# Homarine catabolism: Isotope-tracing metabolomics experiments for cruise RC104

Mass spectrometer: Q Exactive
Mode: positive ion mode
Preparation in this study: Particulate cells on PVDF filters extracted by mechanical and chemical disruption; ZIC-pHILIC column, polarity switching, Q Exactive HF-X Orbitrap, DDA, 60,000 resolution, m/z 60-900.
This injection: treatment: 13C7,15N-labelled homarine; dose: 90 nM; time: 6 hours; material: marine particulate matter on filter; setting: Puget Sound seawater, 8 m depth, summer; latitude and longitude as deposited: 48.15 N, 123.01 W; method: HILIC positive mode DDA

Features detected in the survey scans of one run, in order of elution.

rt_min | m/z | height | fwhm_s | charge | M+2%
1.80 | 336.201 | 1.6e4 | 39 | - | -
1.80 | 494.260 | 1.5e4 | 35 | - | -
1.80 | 117.091 | 1.4e4 | 36 | - | -
1.80 | 424.185 | 1.4e4 | 13 | - | -
1.80 | 241.107 | 1.3e4 | 30 | - | -
1.80 | 252.144 | 1.2e4 | 19 | - | -
1.82 | 135.102 | 5.3e4 | 33 | - | -
1.82 | 394.207 | 5.1e4 | 28 | 1 | -
1.82 | 97.065 | 3.0e4 | 53 | - | -
1.82 | 306.191 | 2.8e4 | 34 | - | -
1.82 | 552.265 | 2.1e4 | 29 | - | -
1.82 | 115.076 | 1.7e4 | 56 | - | -
1.82 | 141.091 | 1.7e4 | 46 | - | -
1.82 | 238.201 | 1.6e4 | 25 | - | -
1.82 | 229.143 | 1.4e4 | 22 | - | -
1.82 | 101.060 | 1.4e4 | 43 | - | -
1.82 | 390.176 | 1.4e4 | 30 | - | -
1.82 | 165.091 | 1.3e4 | 36 | - | -
1.82 | 466.228 | 1.1e4 | 20 | - | -
1.82 | 496.239 | 1.1e4 | 32 | - | -
1.82 | 222.076 | 1.1e4 | 8 | - | -
1.82 | 598.307 | 1.0e4 | 15 | - | -
1.82 | 209.154 | 9.6e3 | 32 | - | -
1.82 | 436.254 | 9.1e3 | 21 | - | -
1.82 | 170.154 | 8.5e3 | 18 | - | -
1.85 | 388.254 | 5.6e4 | 21 | 1 | -
1.85 | 182.139 | 4.9e4 | 9 | - | -
1.85 | 422.238 | 4.2e4 | 25 | 1 | -
1.85 | 326.181 | 4.1e4 | 24 | - | -
1.85 | 328.259 | 3.9e4 | 22 | - | -
1.85 | 354.212 | 3.5e4 | 33 | - | -
1.85 | 362.217 | 2.1e4 | 33 | - | -
1.85 | 291.144 | 2.0e4 | 22 | - | -
1.85 | 454.228 | 1.9e4 | 16 | - | -
1.85 | 187.096 | 1.6e4 | 30 | - | -
1.85 | 121.101 | 1.5e4 | 39 | - | -
1.85 | 103.076 | 1.4e4 | 22 | - | -
1.85 | 179.107 | 1.3e4 | 24 | - | -
1.85 | 258.097 | 1.2e4 | 8 | - | -
1.85 | 371.183 | 1.2e4 | 19 | - | -
1.85 | 223.154 | 1.2e4 | 15 | - | -
1.85 | 264.180 | 1.1e4 | 19 | - | -
1.85 | 274.201 | 9.2e3 | 19 | - | -
1.85 | 216.159 | 8.8e3 | 13 | - | -
1.87 | 354.176 | 4.6e4 | 27 | - | -
1.87 | 482.260 | 3.0e4 | 21 | - | -
1.87 | 123.081 | 3.0e4 | 36 | - | -
1.87 | 312.201 | 2.8e4 | 17 | - | -
1.87 | 382.207 | 2.3e4 | 43 | - | -
1.87 | 221.170 | 2.2e4 | 43 | - | -
1.87 | 320.206 | 1.6e4 | 44 | - | -
1.87 | 214.144 | 1.4e4 | 28 | - | -
1.87 | 412.217 | 1.4e4 | 30 | - | -
1.87 | 332.207 | 1.4e4 | 34 | - | -
1.87 | 194.154 | 1.4e4 | 30 | - | -
1.87 | 248.149 | 1.3e4 | 12 | - | -
1.87 | 304.212 | 1.2e4 | 36 | - | -
1.87 | 374.218 | 9.9e3 | 33 | - | -
1.87 | 225.112 | 8.8e3 | 13 | - | -
1.87 | 133.101 | 8.8e3 | 10 | - | -
1.90 | 246.243 | 4.6e4 | 34 | - | -
1.90 | 327.201 | 2.5e4 | 21 | - | -
1.90 | 171.138 | 1.9e4 | 28 | - | -
1.90 | 424.217 | 1.5e4 | 36 | - | -
1.90 | 137.096 | 1.4e4 | 39 | - | -
1.90 | 171.102 | 1.3e4 | 34 | - | -
1.90 | 209.117 | 1.3e4 | 34 | - | -
1.90 | 211.133 | 1.1e4 | 34 | - | -
1.90 | 151.112 | 1.0e4 | 30 | - | -
1.90 | 422.187 | 9.6e3 | 7 | - | -
1.90 | 163.112 | 9.5e3 | 18 | - | -
1.90 | 205.107 | 8.9e3 | 8 | - | -
1.92 | 111.081 | 1.7e4 | 49 | - | -
1.92 | 328.233 | 1.6e4 | 16 | - | -
1.92 | 198.149 | 1.2e4 | 36 | - | -
1.95 | 233.102 | 3.3e4 | 19 | - | -
1.95 | 276.181 | 2.1e4 | 34 | - | -
1.95 | 317.123 | 1.6e4 | 19 | - | -
1.95 | 418.207 | 1.2e4 | 21 | - | -
1.95 | 211.144 | 1.1e4 | 30 | - | -
1.95 | 313.128 | 9.9e3 | 19 | - | -
1.95 | 360.201 | 9.8e3 | 27 | - | -
1.95 | 342.212 | 9.0e3 | 9 | - | -
1.95 | 223.133 | 9.0e3 | 21 | - | -
1.95 | 81.070 | 8.9e3 | 8 | - | -
1.97 | 95.086 | 4.2e4 | 47 | - | -
1.97 | 244.191 | 4.0e4 | 18 | - | -
1.97 | 376.196 | 3.5e4 | 22 | - | -
1.97 | 352.160 | 3.4e4 | 30 | - | -
1.97 | 181.122 | 3.2e4 | 27 | - | -
1.97 | 252.990 | 2.7e4 | 25 | - | -
1.97 | 217.191 | 2.5e4 | 33 | - | -
1.97 | 109.065 | 2.0e4 | 43 | - | -
1.97 | 186.149 | 1.9e4 | 40 | - | -
1.97 | 378.212 | 1.8e4 | 46 | - | -
1.97 | 231.006 | 1.8e4 | 24 | - | -
1.97 | 259.117 | 1.8e4 | 37 | - | -
1.97 | 107.086 | 1.7e4 | 53 | - | -
1.97 | 440.212 | 1.7e4 | 28 | - | -
1.97 | 348.201 | 1.7e4 | 49 | - | -
